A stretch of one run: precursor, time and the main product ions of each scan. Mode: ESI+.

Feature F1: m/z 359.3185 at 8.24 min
Tall (50-100%): [125.1324 97.1019 109.1041 257.1518 95.0841 137.1323 314.2046 172.9587 91.0509 184.1047 110.1026 123.1103 197.9074 333.2562 205.1996 139.1117 342.3346 194.1957 125.0924 167.0297 357.1545 296.2856]

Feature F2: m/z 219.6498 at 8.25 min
Tall (50-100%): [131.0034]
Medium (15-50%): [149.0129 98.9736 112.9899 97.0998 153.0028 186.0351 198.9559 212.9228]
Short (0-15%): [123.1192 195.9050 95.0917 125.0033 162.9041 163.1887 167.0220]

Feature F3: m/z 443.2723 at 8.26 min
Tall (50-100%): [359.2499 341.2389 323.2280]
Medium (15-50%): [342.2382]
Short (0-15%): [131.0031 343.2005 339.2261 324.2282 321.2248 360.2533 163.0286 177.0077 258.9453 343.2331 358.2499 415.3737 314.2081 149.0116 112.0301 139.1117 265.1393 335.2226]

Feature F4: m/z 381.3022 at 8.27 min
Tall (50-100%): [131.0044 112.0270 149.0133 324.2381 114.0246 223.0543 323.2234]
Medium (15-50%): [359.2497 132.0131 193.0160 235.0496 339.2245 103.0178 277.1007 361.2598 259.0894 218.8941 345.2498 216.9287 251.1332 325.2322 112.9969]

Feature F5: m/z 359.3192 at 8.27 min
Tall (50-100%): [109.1015 95.0879 123.1154 339.2173 341.3154]
Medium (15-50%): [129.0949 141.1661 173.0215 180.9722 229.2187 111.1114 98.9718 107.0850 302.8890 199.9931 269.1349 193.2041 112.9948 341.2455 97.1006 99.1164 130.0623]

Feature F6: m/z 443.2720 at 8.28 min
Tall (50-100%): [341.2391 359.2504 323.2290]
Medium (15-50%): [342.2467 363.2413 377.2428 428.1541 339.2238 327.2309 360.2531]
Short (0-15%): [357.2335 187.0327 297.1906 343.2453 301.2322 313.7180 177.0106 395.3130 325.2430 121.1068 201.1628 263.9136]

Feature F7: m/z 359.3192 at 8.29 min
Tall (50-100%): [321.2115 109.1037 341.2355 323.2245 339.2246 152.9462 307.2096 111.1170 151.1498 341.1022 137.1306 139.1117 340.2133 357.2335 324.2308 95.0834 110.1035 213.0825 131.0011 227.0976]
Medium (15-50%): [167.1403 123.1191]

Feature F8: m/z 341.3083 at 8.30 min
Tall (50-100%): [321.2128 339.2234]
Medium (15-50%): [269.1474 231.0846 322.2148 152.1498 266.9648 95.0166 187.0653 135.1210 154.9339 301.1735 131.1062 227.0664 181.0873 323.2214 123.1147 136.9303 150.1410 131.0014 211.0972 101.0617]

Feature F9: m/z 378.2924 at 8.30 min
Tall (50-100%): [112.0292 245.1640 341.2400 323.2272]
Medium (15-50%): [321.2198 339.2259 149.0092 314.2117 139.9628 103.0238 111.1156 358.2423 332.2324 336.1885 112.9885 121.0339 225.0615 357.2329 131.0014 367.2483 155.0851 249.0756]

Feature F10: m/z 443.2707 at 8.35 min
Tall (50-100%): [341.2402 323.2292 359.2524]
Medium (15-50%): [342.2422 360.2562 131.0014]
Short (0-15%): [377.2584 149.0164 140.0428 439.2324 192.9828 257.1805 350.2415 172.1195 359.0904 308.2465 162.9447 148.1189 229.1163 341.0764 344.2373 137.0211]

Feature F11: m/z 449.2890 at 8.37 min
Tall (50-100%): [381.3041 137.0188]
Medium (15-50%): [329.2429 371.1757 217.1105 322.2172 280.3036 195.1092 341.2639 90.9791 147.1154 330.2461 151.0764 335.1736 324.2281 349.1919 404.2903 223.0507 363.2622 328.2253 363.2925 385.1699]

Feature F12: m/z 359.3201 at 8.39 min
Tall (50-100%): [95.0855 109.1018 123.1174]
Short (0-15%): [285.2773 135.1177 97.1028 111.1190 125.0967 341.3018 110.1088 127.1127 215.2173 113.1321 93.0714 112.1229 137.1334 103.0804 249.2490 117.0898 96.0886 165.1667 125.1343]

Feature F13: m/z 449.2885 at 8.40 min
Tall (50-100%): [381.3035]
Medium (15-50%): [329.2471 236.1218 104.9987 240.1203 415.2724 328.2293 398.2624 221.1199 135.0319 382.3008 221.0815 111.1177 377.2701 447.2899 327.2416 377.2006 429.3698 253.1083 341.2455 345.2373]
Short (0-15%): [331.2030]

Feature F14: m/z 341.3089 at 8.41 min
Tall (50-100%): [89.0584 163.0743 324.2245 95.0904 135.1175 201.1120 121.1068 323.2218 296.3061 229.1042 149.0092 325.2861 163.1048 195.0953 123.0419 183.0665 193.1930 193.0824 237.1198]
Medium (15-50%): [280.8903 313.2000]

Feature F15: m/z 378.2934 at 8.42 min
Tall (50-100%): [245.1620 341.2380]
Medium (15-50%): [378.2919 223.0501 112.0281 254.1688 341.3062 131.0018 323.2302 246.1628 360.2579 359.2520]
Short (0-15%): [324.2357 113.0287 123.1147 224.0565 267.2744 361.2470 103.0764 121.0368 132.0079 150.0166]

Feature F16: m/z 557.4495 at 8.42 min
Tall (50-100%): [378.2931]
Medium (15-50%): [378.7931 379.2974]
Short (0-15%): [245.1614 398.8112 387.7978]

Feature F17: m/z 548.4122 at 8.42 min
Tall (50-100%): [376.3978]
Medium (15-50%): [377.3994 394.4085 548.4180 530.4017 155.0114]
Short (0-15%): [474.3776 531.3907 396.4058 395.4111 237.1872 339.2298 453.2316 475.2809 532.4176 109.1013 141.1661 359.3657 416.7946 378.4113 392.9976 135.1175]

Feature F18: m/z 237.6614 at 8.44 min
Tall (50-100%): [131.0024]
Medium (15-50%): [112.9915 179.9189 163.1506 109.1025 123.1147 113.0604 131.0333 103.9592 98.9758]
Short (0-15%): [149.0140 95.0884 134.9463 135.1221 100.9897 133.0641 196.1252]

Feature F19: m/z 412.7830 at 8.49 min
Tall (50-100%): [339.2210]
Medium (15-50%): [321.2120 340.2308 337.2073 357.2354 358.2485 264.1613 345.2128 251.7802 317.2210 173.1301 291.0334]
Short (0-15%): [210.9208 309.1522 182.9508 258.0589 392.2877 409.3481 313.1190 281.1505 301.2114 410.4723]

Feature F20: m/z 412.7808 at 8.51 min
Tall (50-100%): [339.2218 321.2086]
Medium (15-50%): [357.2351 144.9365]
Short (0-15%): [389.2937 210.9035 346.2231 198.9727 344.2152 302.1413 210.9699 214.9167 358.2322 163.0192 325.1891 378.2604 410.2223 265.2590 295.2006 364.8685 332.2297 184.0831]

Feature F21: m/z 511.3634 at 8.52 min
Tall (50-100%): [511.3677]
Medium (15-50%): [282.3130]
Short (0-15%): [255.2818 492.5680 447.9383 494.5621 158.9630 270.2919 410.8271 286.3063 296.1143 308.9212 258.2732 419.2605 428.2982 254.2825 477.2125 198.9896 446.3896 341.3044 359.2375 398.9140]

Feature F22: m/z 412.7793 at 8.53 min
Tall (50-100%): [339.2240 321.2200]
Medium (15-50%): [340.2280 323.2494 343.1972 238.1169 390.3075 292.1822 198.0950 251.2625 314.2152 272.1536 332.2215 353.2050 358.2432 357.2346 363.1712 125.0011 344.2041 273.1559 277.1835 331.2175]

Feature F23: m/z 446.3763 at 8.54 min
Tall (50-100%): [446.3792 294.2098 321.2188 181.9642 320.3337 135.1152 266.8770 313.2063]
Medium (15-50%): [158.9653 281.1639 346.8862 176.0610 233.2285 428.1376 121.1025 154.0311 329.2428 431.2998 345.2572 386.3425 374.3880 162.9482]

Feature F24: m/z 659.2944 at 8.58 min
Tall (50-100%): [659.3024 203.1606]
Medium (15-50%): [168.0704 487.1765 504.3694 136.0096 505.3308 505.3755 508.7726 304.9256 432.8533 478.4872 174.9536 512.7756 496.8086 532.7974 135.0041 158.9680 226.9494 460.8731 566.2528 586.0819]

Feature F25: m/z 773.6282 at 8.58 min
Tall (50-100%): [184.0751]
Short (0-15%): [185.0785 773.6320 771.6225]

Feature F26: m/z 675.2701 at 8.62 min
Tall (50-100%): [675.2701]
Medium (15-50%): [407.1440]
Short (0-15%): [642.9605 497.7805 565.1594 441.2827 575.5206 408.1445 336.9540 315.1472 409.1378 439.3283 226.9614 472.8532 158.9630 308.9107 450.2495 280.2269 502.7928 129.9851 513.8127 299.2183]

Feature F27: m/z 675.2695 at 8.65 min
Tall (50-100%): [675.2662]
Medium (15-50%): [407.1438 408.1472 184.0745 129.1062 185.0781 261.1887 673.3063 410.4642 197.9746 226.9464 429.8607 197.9382 317.1182 642.9302 158.9655 290.9452 332.9547 642.4357]
Short (0-15%): [312.2533 543.3963 491.8528]

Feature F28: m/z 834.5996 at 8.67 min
Tall (50-100%): [492.4820 493.4831]
Medium (15-50%): [184.0762 494.4791 474.4661 816.6039 817.5876 424.9029 768.5977]
Short (0-15%): [463.4830 104.1074 475.4765 236.2405 831.5915 769.6101 818.6191 201.1572 568.7941 816.7286 492.6652 341.3154 523.4802]

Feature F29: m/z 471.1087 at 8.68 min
Tall (50-100%): [172.1164]
Medium (15-50%): [116.0540 173.1193]
Short (0-15%): [288.0312 264.2694 204.0921 276.9549 413.3360 296.2068 165.0883 135.0735 211.0162 174.1175 240.9135 193.0823 268.0092 374.8773 112.9885 232.0204 340.2132 184.0696 343.2448]

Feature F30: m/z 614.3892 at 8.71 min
Tall (50-100%): [138.0561 168.0670 204.0887]
Medium (15-50%): [520.5159 366.1461 186.0769 502.5006 264.2679 521.5149]
Short (0-15%): [169.0695 266.2791 503.5001 144.0643 145.0731 126.0560 368.1401 205.0941 252.2687 367.1398 140.0604 265.2745 490.4942]

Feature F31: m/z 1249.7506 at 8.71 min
Tall (50-100%): [1249.7546 1005.0008]
Medium (15-50%): [1174.7308 846.8094 1163.6929 798.5284 589.4111 809.5779 769.6679 850.5490 877.6052 764.5526 816.6263]
Short (0-15%): [557.5254 648.8682 840.4682 766.5845 788.2698 1223.5978 771.6071 366.1279 1176.5459]

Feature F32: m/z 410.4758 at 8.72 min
Tall (50-100%): [410.4765]
Short (0-15%): [339.2230 321.2145 163.0133 176.9653 323.2233 186.2225 166.0647 367.2407 113.0689 181.0312 320.2197 357.2349 343.1931 373.2529 201.9992 322.2229 339.2485 337.2061 340.2168 121.0959 340.2314]

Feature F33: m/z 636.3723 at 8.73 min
Tall (50-100%): [633.8704 633.3651 636.3652]
Medium (15-50%): [204.0893 366.1430 319.2269 634.5155 261.0279 472.3167 168.0627 634.3647 362.9315 197.9858 252.2762 303.0449 476.8126 520.5240 529.2882 169.0678 265.2766 226.9550 540.9310]

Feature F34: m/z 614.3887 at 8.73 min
Tall (50-100%): [138.0560 168.0675 520.5131 204.0895]
Medium (15-50%): [366.1421 521.5159 186.0765 264.2716 139.0580]
Short (0-15%): [502.4972 144.0652 126.0545 490.4997 505.5331 367.1811 296.2342 121.1003 140.0759 169.0730 298.9189 265.2797 206.1243]

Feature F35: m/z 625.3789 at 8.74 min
Tall (50-100%): [264.2686 265.2740 616.3801 521.5135]
Medium (15-50%): [617.3812 520.5109 616.8829 502.5056 503.5007 504.5258 622.0383 426.3194 282.2963 456.1513 256.2675 362.7844 288.9334 352.9096 366.1317 226.9687 251.1301 497.2603]

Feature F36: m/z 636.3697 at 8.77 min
Tall (50-100%): [226.9548 430.9191 636.3690 169.0678 336.9248]
Medium (15-50%): [204.0836 559.8680 300.8937 532.3558 373.1875 438.8571 366.1393 501.1920 633.4567 526.8004 227.9584 497.8427 362.9268 366.8799 367.1454 471.3138 542.3019]

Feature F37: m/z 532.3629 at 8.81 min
Tall (50-100%): [532.3695]
Medium (15-50%): [262.9252 226.9674 490.3576 264.2662 123.0816 270.9663 329.2428 529.4241 262.9607 442.2951 310.9359 341.3117 528.1854 220.1887 330.9097 396.8022 446.0028 518.4969 353.2274 491.4467 265.1599]

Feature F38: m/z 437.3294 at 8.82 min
Tall (50-100%): [158.9605 240.9382 359.2563 137.0188 342.8862 313.2105 163.0159 194.1208 337.2610 284.8736 322.2172 267.2933 118.9222 247.2439 154.9414 344.8912 331.2356 213.9928]
Medium (15-50%): [355.1339 339.2082 434.4696 302.8994]

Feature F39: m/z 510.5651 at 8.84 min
Tall (50-100%): [510.5647]
Medium (15-50%): [282.3168 393.8700 492.5530 254.2881 362.8716 437.3658 208.9513 330.2588 329.2621 200.9568 198.9868]
Short (0-15%): [356.2073 508.3307 411.3598 508.5465 312.1372 302.1897 493.5589 286.3097 259.1022 287.3157]

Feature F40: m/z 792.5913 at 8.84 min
Tall (50-100%): [184.0755]
Medium (15-50%): [605.5492 733.5213 792.5927 185.0773]
Short (0-15%): [736.5464 788.6161 626.5273 587.5486 782.5684 186.0758 737.5531 735.5477 182.9211 731.5042 666.5326 329.2411 782.5826 463.2731 534.3919 482.1947 120.9667]

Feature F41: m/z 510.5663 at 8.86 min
Tall (50-100%): [510.5652]
Medium (15-50%): [282.3123 254.2874]
Short (0-15%): [239.9723 493.5472 492.5609 450.2875 508.5391 329.2344 268.3029 255.3040 357.1696 165.0550 286.3127 259.2888 341.2422 508.3955 198.9952 221.1233 283.2702 448.4987 258.9100]

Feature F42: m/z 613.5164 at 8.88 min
Tall (50-100%): [329.2451]
Short (0-15%): [100.0379 330.2498 293.1797 366.1393 135.0064 389.2584 237.0370 270.9794 608.8325 230.9303 505.5142 352.1622 498.4379 404.7826 554.3795 361.2470 331.2573 429.2172 523.5349 245.0737 553.3633]

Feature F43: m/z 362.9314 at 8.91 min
Tall (50-100%): [158.9668 300.8799 359.2466 338.9113]
Medium (15-50%): [161.0525 341.2430 134.0370 361.0882 348.2145 193.0851 297.0877 200.9286 361.2697]
Short (0-15%): [324.0811 324.3248 226.9554]

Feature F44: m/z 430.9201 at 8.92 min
Tall (50-100%): [158.9683 321.2105]
Medium (15-50%): [312.3201 226.9529 90.9750 300.8815 230.1960 339.2228 163.1480 311.2927 389.0503 358.2687 417.2416 367.2140 295.0946 356.9063 429.3409 344.1967]
Short (0-15%): [373.2491 325.8714 336.3916]

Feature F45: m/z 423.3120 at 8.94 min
Tall (50-100%): [222.9127 331.2157 221.0814 184.0831 226.9464 332.8929 223.0923 340.2426 227.1743 362.8640 187.1443 235.1381 342.2720 313.2059 333.2562]
Medium (15-50%): [118.9244 280.9136 200.9540 342.8503 321.2099 362.2501 240.9216]

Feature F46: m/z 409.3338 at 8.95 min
Tall (50-100%): [184.0757 264.2662]
Medium (15-50%): [163.0362 109.1066 371.1603 125.0011 265.2830 350.2452 371.3828 215.1910 135.0041 210.9670 300.8765 185.0754 224.9153 277.1471 339.2375 362.2539 295.1903 242.9256 176.9653 334.2524]

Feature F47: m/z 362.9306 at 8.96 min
Tall (50-100%): [226.9562 158.9653 320.2838]
Medium (15-50%): [264.2726 225.1093 157.0143 361.1600 295.1561 301.8888 90.9818 159.9708 300.8851 123.1147 254.1415 207.0998 361.2697 176.9758 140.9581 269.2818 320.3194 230.0632 338.3473]

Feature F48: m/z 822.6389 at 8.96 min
Tall (50-100%): [184.0740]
Medium (15-50%): [754.5498 146.9827 763.5638 759.5147 762.5540 697.4601 298.9292 707.2334 534.9211 611.7185 760.5327 819.5948 822.6370 421.2392 185.0782 756.5230 528.8442 424.5009 679.2115 820.6220 350.9420]

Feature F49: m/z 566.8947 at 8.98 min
Tall (50-100%): [226.9538]
Medium (15-50%): [227.1474 111.0443 532.8564 147.0695 184.0750 168.0395 214.0132 300.8914 426.4146 413.3320 227.9519 457.3295 217.0900 158.9605 209.0808 91.0035 158.9806]
Short (0-15%): [565.2919 216.9258 315.9108 386.1196]

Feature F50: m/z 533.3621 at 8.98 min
Tall (50-100%): [204.0857 495.3004 521.5195 138.0589]
Medium (15-50%): [417.7866 531.4240 126.0532 186.0818 168.0601 531.3093 144.0657 467.2396 451.3016 205.0913 502.5059 306.3138 533.3650 407.2890 266.2693 328.9503 369.7703 520.5146]

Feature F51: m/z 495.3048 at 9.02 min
Tall (50-100%): [495.3035]
Short (0-15%): [158.9637 427.1663 493.3501 226.9464 288.9153 226.9674 221.0814 382.8416 405.1551 353.1227 478.5394 223.0893 229.1193 492.3914 481.9194 220.9424 360.8840 168.1349 488.0334 381.3088 488.5656]

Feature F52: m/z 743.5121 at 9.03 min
Tall (50-100%): [675.5245 184.0753 676.5287]
Medium (15-50%): [605.5504]
Short (0-15%): [677.5315 321.2426 683.4980 741.5634 107.9704 603.5479 606.5574 544.9051 265.2553 666.9797 684.5112 568.7798 356.1848 674.5721 274.8525 680.1973 740.6030 270.9762]

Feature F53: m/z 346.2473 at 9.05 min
Tall (50-100%): [337.2112 245.1174 241.2442 327.1624 299.3078 223.0989 239.0944 313.1648 198.1342]
Medium (15-50%): [325.1676 241.1144 255.1355 319.1907 300.8937 282.9855 245.2327 210.9497 273.1328]
Short (0-15%): [197.2360]

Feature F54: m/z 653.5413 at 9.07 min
Tall (50-100%): [337.2784]
Medium (15-50%): [599.5052 617.5195 339.2952 338.2809 618.5178 261.2275]
Short (0-15%): [600.5178 355.2852 601.5246 245.2298 263.2402 133.1000 219.2270 335.2617 289.2571 361.1033 544.4976 493.3988 621.3199 505.4203 137.0980]

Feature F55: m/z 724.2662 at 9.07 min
Tall (50-100%): [683.2380 684.2356 685.2377]
Medium (15-50%): [184.0756 686.2408]
Short (0-15%): [669.4811 295.1185 666.4861 683.0343 703.2352 337.2025 705.2659 722.4620 173.1341 504.3515 254.9321 517.2650 186.0821]

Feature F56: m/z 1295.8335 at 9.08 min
Tall (50-100%): [675.5250]
Medium (15-50%): [676.5263]
Short (0-15%): [677.5306 675.6168 675.3235 621.3149 671.2526 681.5891 1218.0557 660.2021 671.5001 419.0730 660.3044 524.4824 896.6565 288.9424 540.9032]

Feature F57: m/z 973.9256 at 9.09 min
Tall (50-100%): [643.3002 644.2999]
Medium (15-50%): [645.3049]
Short (0-15%): [227.9700 643.4652 655.7761 702.8737 644.6151 352.2108 902.3867 351.1886 352.2631 244.9242 355.1226 358.3365 684.2415 352.8964 353.2349 638.3312 654.7317 663.2534 621.2753]

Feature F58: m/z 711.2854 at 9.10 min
Tall (50-100%): [643.3005]
Medium (15-50%): [644.3155 645.3138 413.8419 414.8451]
Short (0-15%): [370.2905 132.9860 362.9209 587.4366 468.9059 226.9494 685.2812 421.8562 435.8438 536.8377 692.3607 479.8857 486.8602 533.1642 294.9408 459.9635 165.0908]

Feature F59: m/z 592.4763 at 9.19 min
Tall (50-100%): [104.1077 592.4802 184.0758]
Medium (15-50%): [240.1049 530.3713 590.4669 425.8429 142.9393 107.9704 273.1953 105.1117 119.0698 158.9705 517.3375 126.0044 364.2714 226.9524 531.2726 412.9193 310.2098 522.4152 252.8803]

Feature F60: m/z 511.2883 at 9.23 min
Tall (50-100%): [142.9411]
Medium (15-50%): [509.3194 144.9359 492.5576 504.7985]
Short (0-15%): [282.3207 255.2907 401.3105 166.9551 334.9040 308.9072 493.5578 283.3171 221.1140 300.2968 449.2365 160.9515 150.1288 123.1213 509.5482 312.8831 378.2681]

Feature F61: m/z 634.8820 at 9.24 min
Tall (50-100%): [226.9538 150.1280]
Medium (15-50%): [158.9676]
Short (0-15%): [301.2080 228.9898 351.0389 294.9435 193.0796 151.1302 362.9341 403.3304 428.8380 565.3676 361.2773 496.4493 192.9524 274.1831 314.9211 412.9032 164.9272 565.4054 242.9225]

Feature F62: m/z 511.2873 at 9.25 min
Tall (50-100%): [142.9398]
Medium (15-50%): [509.3216]
Short (0-15%): [492.5575 267.1144 511.2850 258.2892 286.3085 347.1420 509.2664 144.9394 487.7741 153.0471 361.8714 200.9512 283.3271 240.9259 235.0954 254.2871 143.9451 268.3029 255.2918 460.7834]

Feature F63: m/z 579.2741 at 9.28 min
Tall (50-100%): [164.9223]
Medium (15-50%): [142.9392 164.9911]
Short (0-15%): [570.7968 308.9143 189.0851 239.9600 513.2625 236.9237 312.9042 171.0116 328.9179 523.3800 476.8821 330.9038 475.8570 520.8243 242.9256 576.4185 304.8977 309.8979 310.9499]

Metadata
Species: Homo sapiens
Instrument: maXis
Preparation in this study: Sputum extracted sequentially with ethyl acetate then methanol, dried and redissolved in methanol. Bruker maXis qTOF, water/acetonitrile gradient with 0.1% formic acid, 840 s run, positive ion data-dependent MS/MS.
Study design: Longitudinal sputum samples from cystic fibrosis patients were profiled by untargeted LC-MS/MS to see how the sputum metabolome changes through pulmonary exacerbation, treatment and stable periods. The design also examines patient-to-patient variation, including one patient followed over several exacerbations.
Method: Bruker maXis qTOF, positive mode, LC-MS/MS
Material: sputum
Clinical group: cystic fibrosis
Extract: ethyl acetate then methanol
Title: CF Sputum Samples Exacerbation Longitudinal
